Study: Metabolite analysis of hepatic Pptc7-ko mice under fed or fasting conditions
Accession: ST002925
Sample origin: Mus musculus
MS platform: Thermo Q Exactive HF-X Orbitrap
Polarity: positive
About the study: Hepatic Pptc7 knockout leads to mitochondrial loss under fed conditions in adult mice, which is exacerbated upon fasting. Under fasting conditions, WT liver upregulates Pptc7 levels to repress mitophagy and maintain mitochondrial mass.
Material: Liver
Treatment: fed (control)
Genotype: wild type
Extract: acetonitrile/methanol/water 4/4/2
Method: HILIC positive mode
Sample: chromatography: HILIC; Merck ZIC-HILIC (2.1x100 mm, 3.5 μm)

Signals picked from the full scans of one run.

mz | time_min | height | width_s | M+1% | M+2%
563.3462 | 7.18 | 5.2e5 | 9 | - | -
720.5512 | 7.18 | 4.5e5 | 3 | - | -
770.5073 | 7.18 | 4.0e5 | 4 | - | -
74.0606 | 7.18 | 3.9e5 | 8 | - | -
360.2008 | 7.18 | 3.6e5 | 5 | - | -
774.5620 | 7.18 | 3.3e5 | 3 | - | -
286.3099 | 7.18 | 3.0e5 | 9 | - | -
865.5266 | 7.19 | 2.4e6 | 6 | 46 | -
307.0432 | 7.19 | 1.2e6 | 5 | - | -
88.1125 | 7.19 | 1.1e6 | 12 | - | -
188.0559 | 7.19 | 1.1e6 | 10 | - | -
148.0424 | 7.19 | 8.7e5 | 10 | - | -
131.0814 | 7.19 | 7.8e5 | 11 | - | -
540.8312 | 7.19 | 6.6e5 | 12 | - | -
793.0507 | 7.19 | 5.9e5 | 8 | - | -
681.4832 | 7.19 | 5.6e5 | 12 | - | -
118.0863 | 7.19 | 3.7e5 | 13 | - | -
453.1668 | 7.19 | 3.7e5 | 9 | - | -
99.0808 | 7.19 | 3.3e5 | 11 | - | -
113.1075 | 7.19 | 3.3e5 | 11 | - | -
130.1225 | 7.20 | 2.6e6 | 3 | 8 | -
124.0869 | 7.20 | 2.6e6 | 3 | 8 | -
98.0716 | 7.20 | 1.9e6 | 11 | - | -
111.0918 | 7.20 | 1.8e6 | 6 | - | -
376.2587 | 7.20 | 1.4e6 | 13 | - | -
393.2852 | 7.20 | 6.9e5 | 14 | - | -
155.1176 | 7.20 | 6.4e5 | 10 | - | -
332.0957 | 7.20 | 6.1e5 | 5 | - | -
128.1433 | 7.20 | 4.2e5 | 10 | - | -
170.0921 | 7.20 | 4.1e5 | 8 | - | -
130.0610 | 7.20 | 3.5e5 | 4 | - | -
562.3427 | 7.21 | 1.5e6 | 14 | - | -
74.0969 | 7.21 | 1.2e6 | 5 | - | -
313.2842 | 7.21 | 5.8e5 | 13 | - | -
526.4309 | 7.21 | 3.6e5 | 10 | - | -
346.3309 | 7.21 | 3.5e5 | 8 | - | -
234.2060 | 7.21 | 3.4e5 | 8 | - | -
186.1849 | 7.22 | 1.3e6 | 6 | 16 | -
540.3296 | 7.22 | 1.1e6 | 29 | - | -
913.5275 | 7.22 | 1.1e6 | 12 | 53 | 22
143.1177 | 7.22 | 1.0e6 | 13 | - | -
867.5425 | 7.22 | 9.4e5 | 6 | - | -
262.1909 | 7.22 | 7.1e5 | 12 | - | -
188.1101 | 7.22 | 5.4e5 | 9 | - | -
893.5572 | 7.22 | 5.3e5 | 4 | 51 | -
890.5292 | 7.22 | 4.3e5 | 5 | - | -
275.2770 | 7.22 | 4.3e5 | 10 | - | -
891.5414 | 7.22 | 4.3e5 | 8 | - | -
542.8074 | 7.22 | 4.0e5 | 8 | 50 | -
218.2112 | 7.22 | 4.0e5 | 7 | - | -
230.1858 | 7.22 | 3.7e5 | 5 | - | -
764.5364 | 7.22 | 3.6e5 | 3 | 67 | -
120.0808 | 7.23 | 3.6e6 | 10 | 10 | -
130.0862 | 7.23 | 2.9e6 | 5 | 7 | -
158.1537 | 7.23 | 2.1e6 | 10 | 12 | -
441.3315 | 7.23 | 1.6e6 | 9 | 25 | -
156.1017 | 7.23 | 1.3e6 | 7 | - | -
148.1118 | 7.23 | 7.7e5 | 8 | - | -
221.1695 | 7.23 | 7.5e5 | 9 | 29 | -
244.2631 | 7.23 | 7.4e5 | 10 | - | -
114.0915 | 7.23 | 7.3e5 | 9 | - | -
100.1124 | 7.23 | 5.5e5 | 17 | - | -
88.0510 | 7.23 | 4.7e5 | 7 | - | -
154.0972 | 7.23 | 4.5e5 | 6 | - | -
231.2508 | 7.23 | 3.7e5 | 11 | - | -
234.0768 | 7.23 | 3.7e5 | 8 | - | -
80.0500 | 7.23 | 3.2e5 | 14 | - | -
106.0653 | 7.23 | 3.2e5 | 7 | - | -
124.0869 | 7.24 | 3.2e6 | 6 | 7 | -
89.0795 | 7.24 | 1.4e6 | 9 | - | -
132.1018 | 7.24 | 9.7e5 | 9 | - | -
137.1072 | 7.24 | 9.6e5 | 9 | - | -
97.0764 | 7.24 | 4.3e5 | 9 | - | -
255.2189 | 7.24 | 4.2e5 | 9 | - | -
134.0963 | 7.24 | 3.9e5 | 10 | - | -
502.2775 | 7.25 | 9.8e5 | 8 | 37 | -
889.5265 | 7.25 | 8.7e5 | 8 | - | -
448.3413 | 7.25 | 6.7e5 | 9 | 33 | -
172.1152 | 7.25 | 4.8e5 | 9 | - | -
306.2632 | 7.25 | 4.8e5 | 8 | - | -
197.1646 | 7.25 | 4.7e5 | 8 | - | -
180.1492 | 7.25 | 4.5e5 | 10 | - | -
192.9441 | 7.25 | 4.5e5 | 7 | - | -
290.2684 | 7.25 | 3.3e5 | 9 | - | -
716.9341 | 7.25 | 3.1e5 | 9 | - | -
165.1384 | 7.26 | 1.8e6 | 7 | 11 | -
184.1330 | 7.26 | 3.6e5 | 7 | - | -
176.1278 | 7.26 | 3.4e5 | 6 | - | -
107.9670 | 7.27 | 1.9e6 | 9 | - | -
564.8198 | 7.27 | 4.8e5 | 11 | 55 | -
166.1336 | 7.27 | 3.4e5 | 9 | - | -
148.9932 | 7.28 | 1.5e6 | 9 | - | -
177.1384 | 7.28 | 1.1e6 | 10 | 14 | -
115.0867 | 7.28 | 9.3e5 | 8 | - | -
236.1754 | 7.28 | 7.7e5 | 10 | - | -
110.0966 | 7.28 | 5.9e5 | 9 | - | -
196.1441 | 7.28 | 5.4e5 | 5 | - | -
123.9407 | 7.28 | 5.3e5 | 9 | - | -
116.0707 | 7.28 | 5.3e5 | 9 | - | -
101.0712 | 7.28 | 4.9e5 | 10 | - | -
534.3032 | 7.28 | 4.0e5 | 8 | - | -
163.1227 | 7.28 | 3.9e5 | 10 | - | -
377.2624 | 7.28 | 3.9e5 | 12 | - | -
169.1333 | 7.28 | 3.7e5 | 12 | - | -
212.1179 | 7.28 | 3.4e5 | 9 | - | -
144.1381 | 7.28 | 3.3e5 | 10 | - | -
178.0319 | 7.28 | 3.3e5 | 8 | - | -
184.1442 | 7.28 | 3.1e5 | 9 | - | -
116.1071 | 7.29 | 3.2e6 | 13 | - | -
156.1130 | 7.29 | 2.0e6 | 8 | - | -
111.0919 | 7.29 | 2.0e6 | 5 | - | -
454.2920 | 7.29 | 8.7e5 | 16 | - | -
253.2382 | 7.29 | 6.7e5 | 8 | - | -
260.1464 | 7.29 | 6.0e5 | 7 | - | -
151.1227 | 7.29 | 5.8e5 | 12 | - | -
194.1648 | 7.29 | 4.5e5 | 9 | - | -
463.3272 | 7.29 | 4.1e5 | 9 | - | -
139.1228 | 7.29 | 3.4e5 | 10 | - | -
189.9696 | 7.29 | 3.3e5 | 6 | - | -
878.5673 | 7.30 | 7.5e5 | 3 | 73 | -
170.1285 | 7.30 | 5.6e5 | 7 | - | -
473.2641 | 7.30 | 5.2e5 | 6 | 31 | -
267.0083 | 7.30 | 5.2e5 | 6 | - | -
426.3571 | 7.31 | 3.0e6 | 7 | 26 | -
721.5058 | 7.31 | 2.8e6 | 7 | 50 | 13
216.1203 | 7.31 | 2.7e6 | 7 | 9 | -
319.1358 | 7.31 | 1.5e6 | 6 | 13 | -
685.4350 | 7.31 | 1.5e6 | 11 | 49 | 13
876.5504 | 7.31 | 1.2e6 | 2 | 55 | -
562.8446 | 7.31 | 9.0e5 | 16 | - | -
170.9696 | 7.31 | 8.9e5 | 6 | - | -
586.8331 | 7.31 | 6.8e5 | 8 | 22 | -
608.8465 | 7.31 | 4.4e5 | 6 | 52 | -
428.3737 | 7.31 | 4.4e5 | 6 | - | -
160.1078 | 7.31 | 4.3e5 | 5 | - | -
716.4345 | 7.31 | 4.2e5 | 12 | - | -
509.4309 | 7.31 | 4.1e5 | 9 | - | -
738.4469 | 7.31 | 4.0e5 | 8 | - | -
782.9739 | 7.31 | 4.0e5 | 10 | - | -
303.1990 | 7.31 | 3.6e5 | 12 | - | -
211.9961 | 7.31 | 3.2e5 | 7 | - | -
726.4618 | 7.31 | 3.1e5 | 9 | - | -
243.9999 | 7.31 | 3.1e5 | 6 | - | -
437.1929 | 7.31 | 3.1e5 | 9 | - | -
172.0941 | 7.32 | 2.7e6 | 9 | 9 | -
424.3414 | 7.32 | 1.8e6 | 6 | 23 | -
74.0970 | 7.32 | 1.7e6 | 12 | - | -
701.4089 | 7.32 | 6.6e5 | 11 | - | -
407.1881 | 7.32 | 3.1e5 | 9 | - | -
860.6149 | 7.34 | 2.6e6 | 2 | 44 | -
852.5495 | 7.34 | 2.5e6 | 3 | 65 | -
584.3551 | 7.34 | 1.8e6 | 12 | 61 | -
862.6296 | 7.34 | 1.7e6 | 3 | 45 | -
870.5397 | 7.34 | 1.5e6 | 2 | - | -
790.5731 | 7.34 | 8.0e5 | 3 | - | -
941.5565 | 7.34 | 7.0e5 | 2 | - | -
848.6134 | 7.34 | 6.7e5 | 2 | - | -
939.5415 | 7.34 | 5.6e5 | 2 | - | -
818.6037 | 7.34 | 5.0e5 | 4 | - | -
882.5953 | 7.34 | 4.6e5 | 2 | - | -
884.6113 | 7.34 | 4.3e5 | 2 | - | -
607.3709 | 7.34 | 3.8e5 | 7 | - | -
401.3447 | 7.34 | 3.7e5 | 6 | - | -
872.5558 | 7.34 | 2.0e6 | 3 | 46 | -
838.6292 | 7.34 | 1.5e6 | 4 | 51 | 24
842.5633 | 7.34 | 8.6e5 | 3 | 69 | -
766.5730 | 7.34 | 6.5e5 | 3 | - | -
824.6157 | 7.34 | 6.3e5 | 2 | - | -
831.0640 | 7.34 | 5.8e5 | 2 | - | -
760.4603 | 7.34 | 5.2e5 | 9 | - | -
843.0661 | 7.34 | 4.1e5 | 2 | 144 | -
436.7761 | 7.34 | 3.8e5 | 2 | - | -
841.5570 | 7.34 | 3.6e5 | 2 | - | -
820.5820 | 7.36 | 2.9e6 | 4 | 60 | 25
826.5336 | 7.36 | 1.7e6 | 4 | 53 | -
848.5528 | 7.36 | 1.3e6 | 4 | 44 | -
829.0528 | 7.36 | 7.6e5 | 3 | 59 | -
818.5649 | 7.37 | 1.6e6 | 4 | 73 | -
910.5510 | 7.37 | 1.1e6 | 4 | 49 | -
794.6032 | 7.37 | 1.1e6 | 4 | 51 | -
792.5880 | 7.37 | 7.9e5 | 4 | 55 | -
864.6208 | 7.37 | 6.5e5 | 5 | 67 | -
102.0341 | 7.37 | 6.0e5 | 10 | - | -
912.5632 | 7.37 | 5.4e5 | 4 | - | -
842.5071 | 7.37 | 3.3e5 | 3 | - | -
796.5816 | 7.38 | 2.5e6 | 4 | 59 | -
422.7610 | 7.38 | 1.4e6 | 4 | 37 | -
814.0436 | 7.38 | 5.9e5 | 2 | 78 | -
923.5085 | 7.38 | 5.2e5 | 3 | - | -
819.0637 | 7.38 | 4.3e5 | 4 | - | -
792.5519 | 7.39 | 2.1e6 | 4 | 69 | -
768.5885 | 7.39 | 1.6e6 | 3 | 42 | -
768.5513 | 7.39 | 1.5e6 | 6 | - | -
805.0525 | 7.39 | 1.1e6 | 3 | - | -
886.5515 | 7.39 | 1.1e6 | 3 | 50 | -
806.0566 | 7.39 | 1.1e6 | 3 | 57 | -
410.7610 | 7.39 | 9.1e5 | 4 | - | -
818.5067 | 7.39 | 8.6e5 | 3 | - | -
817.0497 | 7.39 | 8.2e5 | 3 | 125 | -
904.5345 | 7.39 | 6.6e5 | 4 | - | -
880.5360 | 7.39 | 6.6e5 | 4 | - | -
840.6186 | 7.39 | 4.0e5 | 2 | - | -
796.6196 | 7.39 | 3.4e5 | 2 | - | -
888.5617 | 7.39 | 6.4e5 | 7 | - | -
822.5354 | 7.40 | 2.3e6 | 4 | 44 | -
798.5970 | 7.40 | 8.1e5 | 4 | - | -
170.9697 | 7.40 | 4.4e5 | 7 | - | -
585.3581 | 7.40 | 4.1e5 | 23 | - | -
824.5537 | 7.41 | 3.0e6 | 2 | 40 | -
335.2686 | 7.41 | 2.2e6 | 8 | 24 | -
794.5656 | 7.41 | 2.1e6 | 5 | 62 | -
800.6157 | 7.41 | 1.5e6 | 4 | 35 | -
794.0587 | 7.41 | 9.1e5 | 5 | - | -
784.0719 | 7.41 | 7.3e5 | 4 | - | -
890.5817 | 7.41 | 6.3e5 | 3 | - | -
801.5424 | 7.41 | 5.7e5 | 4 | - | -
412.7769 | 7.41 | 4.7e5 | 2 | - | -
882.5505 | 7.41 | 3.3e5 | 4 | - | -
794.5076 | 7.42 | 9.5e5 | 4 | 54 | -
856.5364 | 7.44 | 2.0e6 | 3 | 57 | -
769.5561 | 7.44 | 1.6e6 | 4 | 80 | -
241.0252 | 7.44 | 1.5e6 | 17 | - | -
840.5607 | 7.44 | 1.4e6 | 3 | 60 | 45
777.5406 | 7.44 | 1.1e6 | 3 | 103 | -
780.0477 | 7.44 | 3.6e5 | 3 | - | -
789.5444 | 7.44 | 3.1e5 | 4 | - | -
862.5524 | 7.45 | 3.6e6 | 3 | 48 | -
746.5674 | 7.45 | 3.2e6 | 3 | 36 | -
781.0522 | 7.45 | 2.5e6 | 3 | 58 | 26
816.6198 | 7.45 | 2.2e6 | 3 | 54 | -
398.7613 | 7.45 | 1.6e6 | 4 | 52 | -
875.5068 | 7.45 | 1.3e6 | 4 | 70 | 50
746.6049 | 7.45 | 9.8e5 | 3 | 38 | -
771.0615 | 7.45 | 7.4e5 | 3 | - | -
874.5070 | 7.45 | 6.3e5 | 3 | - | -
881.4994 | 7.45 | 4.6e5 | 5 | - | -
922.5599 | 7.45 | 4.3e5 | 3 | - | -
957.5112 | 7.45 | 4.0e5 | 3 | - | -
865.5266 | 7.46 | 2.2e6 | 3 | 48 | 26
752.5202 | 7.46 | 1.2e6 | 3 | - | -
202.9939 | 7.46 | 8.7e5 | 10 | - | -
139.0177 | 7.46 | 7.8e5 | 37 | - | -
766.5337 | 7.46 | 7.8e5 | 4 | - | -
767.5397 | 7.46 | 7.6e5 | 3 | - | -
185.0211 | 7.46 | 7.3e5 | 26 | - | -
770.5088 | 7.46 | 6.4e5 | 2 | - | -
184.0027 | 7.46 | 6.1e5 | 17 | - | -
838.5513 | 7.46 | 5.0e5 | 9 | - | -
938.5388 | 7.46 | 4.6e5 | 3 | - | -
323.0395 | 7.46 | 4.4e5 | 20 | - | -
157.9742 | 7.46 | 3.4e5 | 14 | - | -
206.0772 | 7.47 | 2.8e6 | 37 | 10 | 14
140.0016 | 7.47 | 2.1e6 | 39 | - | -
400.3416 | 7.47 | 1.4e6 | 14 | 26 | -
280.9538 | 7.47 | 1.3e6 | 12 | - | -
398.3260 | 7.47 | 1.2e6 | 10 | 23 | -
606.8703 | 7.47 | 1.2e6 | 13 | - | -
240.0274 | 7.47 | 9.2e5 | 12 | - | -
240.9752 | 7.47 | 8.8e5 | 14 | - | -
225.0292 | 7.47 | 8.4e5 | 25 | - | -
382.2944 | 7.47 | 6.9e5 | 10 | - | -
139.9877 | 7.47 | 6.1e5 | 9 | - | -
158.9720 | 7.47 | 5.8e5 | 14 | - | -
364.0160 | 7.47 | 4.6e5 | 14 | - | -
124.0241 | 7.47 | 4.5e5 | 25 | - | -
448.2690 | 7.47 | 4.5e5 | 2 | - | -
140.9855 | 7.47 | 4.3e5 | 13 | - | -
297.9906 | 7.47 | 4.3e5 | 18 | - | -
183.0612 | 7.47 | 4.0e5 | 23 | - | -
242.0227 | 7.47 | 3.9e5 | 14 | - | -
370.2946 | 7.47 | 3.7e5 | 12 | - | -
720.5524 | 7.47 | 3.1e5 | 2 | - | -
281.9515 | 7.48 | 2.0e6 | 13 | - | -
341.1178 | 7.48 | 7.7e5 | 5 | - | -
701.4089 | 7.48 | 6.5e5 | 7 | 57 | -
362.9565 | 7.48 | 4.9e5 | 12 | - | -
379.9935 | 7.48 | 4.7e5 | 17 | - | -
437.1928 | 7.48 | 4.5e5 | 21 | - | -
357.9875 | 7.48 | 4.0e5 | 9 | - | -
453.1667 | 7.48 | 3.8e5 | 31 | - | -
288.0300 | 7.48 | 3.1e5 | 17 | - | -
319.1358 | 7.49 | 2.9e6 | 7 | 15 | -
686.4385 | 7.49 | 7.7e5 | 23 | 31 | -
706.5368 | 7.49 | 7.4e5 | 4 | 43 | -
339.0171 | 7.49 | 5.4e5 | 17 | - | -
587.3351 | 7.49 | 3.9e5 | 7 | - | -
726.4617 | 7.49 | 3.5e5 | 13 | - | -
206.0272 | 7.50 | 5.0e5 | 18 | - | -
282.9486 | 7.51 | 3.8e5 | 17 | - | -
685.4349 | 7.52 | 1.8e6 | 31 | - | -
589.3109 | 7.52 | 1.1e6 | 5 | 62 | -
304.0076 | 7.52 | 1.1e6 | 18 | - | -
586.8332 | 7.52 | 7.9e5 | 7 | 22 | -
420.9699 | 7.52 | 6.1e5 | 13 | - | -
784.5145 | 7.52 | 4.8e5 | 8 | 42 | -
297.9256 | 7.52 | 4.8e5 | 9 | - | -
322.9784 | 7.52 | 4.0e5 | 12 | - | -
360.9577 | 7.52 | 3.6e5 | 17 | - | -
404.9929 | 7.52 | 3.4e5 | 13 | - | -
765.4148 | 7.52 | 3.4e5 | 15 | - | -
611.3241 | 7.53 | 1.8e6 | 10 | 62 | -
247.0036 | 7.53 | 1.5e6 | 17 | 15 | -
363.9544 | 7.53 | 1.1e6 | 13 | - | -
808.5131 | 7.53 | 9.0e5 | 8 | 47 | -
426.9869 | 7.53 | 6.2e5 | 17 | - | -
116.0707 | 7.53 | 4.9e5 | 6 | - | -
545.2852 | 7.53 | 4.3e5 | 8 | 51 | -
338.9669 | 7.53 | 3.1e5 | 17 | - | -
262.9812 | 7.54 | 3.6e6 | 18 | - | -
344.9839 | 7.54 | 2.4e6 | 17 | 8 | -
606.3689 | 7.54 | 2.2e6 | 13 | 20 | -
836.5425 | 7.54 | 2.2e6 | 8 | 48 | -
608.8465 | 7.54 | 1.2e6 | 12 | 63 | -
812.5428 | 7.54 | 1.2e6 | 9 | 53 | 19
148.9932 | 7.54 | 9.8e5 | 32 | - | -
329.0065 | 7.54 | 7.8e5 | 15 | - | -
223.0580 | 7.54 | 6.3e5 | 37 | - | -
263.0311 | 7.54 | 6.0e5 | 22 | - | -
813.6827 | 7.54 | 5.4e5 | 12 | - | -
619.3110 | 7.54 | 4.4e5 | 10 | 60 | -
278.9550 | 7.54 | 4.2e5 | 18 | - | -
189.9696 | 7.54 | 4.0e5 | 18 | - | -
858.5224 | 7.54 | 3.9e5 | 6 | 62 | -
199.0388 | 7.54 | 3.9e5 | 39 | - | -
202.1799 | 7.54 | 3.5e5 | 26 | - | -
542.8073 | 7.54 | 3.2e5 | 5 | - | -
372.3102 | 7.55 | 5.2e5 | 14 | - | -
100.0873 | 7.55 | 4.7e5 | 19 | - | -
187.9985 | 7.55 | 3.5e5 | 18 | - | -
342.2631 | 7.56 | 3.2e5 | 3 | - | -
612.3275 | 7.58 | 4.4e5 | 10 | - | -
152.0565 | 7.60 | 7.3e5 | 7 | - | -
641.3242 | 7.60 | 6.1e5 | 14 | 28 | -
228.0216 | 7.60 | 4.5e5 | 20 | - | -
616.8331 | 7.60 | 4.0e5 | 11 | 56 | -
174.0384 | 7.60 | 3.1e5 | 6 | - | -
107.9670 | 7.61 | 1.2e6 | 31 | - | -
227.0766 | 7.61 | 1.1e6 | 3 | - | -
481.2248 | 7.61 | 6.7e5 | 3 | - | -
633.3373 | 7.63 | 2.4e6 | 14 | 68 | -
630.8596 | 7.63 | 1.7e6 | 14 | 64 | -
703.5738 | 7.63 | 1.7e6 | 8 | 48 | 12
271.9724 | 7.63 | 5.1e5 | 17 | - | -
567.2981 | 7.63 | 5.1e5 | 8 | 60 | -
115.1231 | 7.63 | 4.5e5 | 26 | - | -
725.5558 | 7.63 | 3.9e5 | 8 | 38 | -
564.8200 | 7.63 | 3.5e5 | 8 | 51 | -
628.3818 | 7.64 | 2.6e6 | 18 | 60 | -
398.2409 | 7.64 | 5.8e5 | 35 | - | -
385.1439 | 7.64 | 4.5e5 | 17 | - | -
638.8463 | 7.64 | 4.5e5 | 14 | 74 | -
641.8263 | 7.64 | 4.3e5 | 12 | - | -
155.1177 | 7.65 | 5.1e5 | 5 | - | -
202.9690 | 7.66 | 1.1e6 | 20 | - | -
190.0448 | 7.66 | 8.2e5 | 7 | - | -
266.0307 | 7.66 | 7.7e5 | 8 | - | -
389.0099 | 7.66 | 4.6e5 | 7 | - | -
150.0912 | 7.67 | 7.0e5 | 6 | - | -
162.0085 | 7.67 | 6.3e5 | 14 | - | -
291.0296 | 7.67 | 3.2e5 | 7 | - | -
231.0213 | 7.68 | 1.1e6 | 7 | - | -
526.2923 | 7.68 | 9.2e5 | 4 | - | -
143.1178 | 7.68 | 8.3e5 | 11 | - | -
307.0071 | 7.68 | 6.9e5 | 7 | - | -
313.0240 | 7.68 | 6.2e5 | 6 | - | -
164.9923 | 7.68 | 5.3e5 | 6 | - | -
250.0533 | 7.68 | 4.4e5 | 6 | - | -
249.0941 | 7.68 | 4.3e5 | 6 | - | -
123.9408 | 7.68 | 3.4e5 | 20 | - | -
112.0871 | 7.69 | 2.1e6 | 9 | - | -
179.0350 | 7.69 | 1.4e6 | 13 | - | -
284.9719 | 7.69 | 1.1e6 | 18 | - | -
502.2926 | 7.69 | 8.6e5 | 4 | 36 | -
351.0008 | 7.69 | 8.5e5 | 17 | - | -
656.3535 | 7.69 | 8.5e5 | 10 | - | -
335.2687 | 7.69 | 8.0e5 | 9 | 24 | -
196.1442 | 7.69 | 6.7e5 | 5 | - | -
236.1754 | 7.69 | 5.7e5 | 14 | - | -
433.0040 | 7.69 | 4.4e5 | 12 | - | -
509.4310 | 7.71 | 2.0e6 | 5 | 34 | 7
655.3504 | 7.72 | 3.2e6 | 12 | 61 | -
255.2189 | 7.72 | 2.5e6 | 6 | 34 | -
448.3410 | 7.72 | 6.5e5 | 5 | 32 | -
685.3505 | 7.72 | 5.7e5 | 9 | 76 | -
677.3634 | 7.73 | 2.5e6 | 10 | 58 | -
699.3766 | 7.73 | 2.1e6 | 5 | 65 | -
652.8727 | 7.73 | 2.1e6 | 13 | 71 | -
111.0919 | 7.73 | 1.9e6 | 12 | 6 | -
247.1662 | 7.73 | 8.7e5 | 28 | - | -
663.3376 | 7.73 | 8.3e5 | 11 | 63 | -
434.3119 | 7.73 | 7.0e5 | 26 | 27 | -
374.9945 | 7.73 | 5.7e5 | 4 | - | -
707.3630 | 7.73 | 5.1e5 | 5 | 63 | -
820.5991 | 7.73 | 4.3e5 | 5 | 56 | -
123.1169 | 7.73 | 3.0e5 | 5 | - | -
292.9917 | 7.74 | 6.7e5 | 5 | - | -
446.3253 | 7.74 | 4.8e5 | 5 | - | -
87.0922 | 7.74 | 4.2e5 | 6 | - | -
112.0508 | 7.75 | 1.6e6 | 6 | - | -
473.2641 | 7.76 | 2.6e6 | 19 | 33 | -
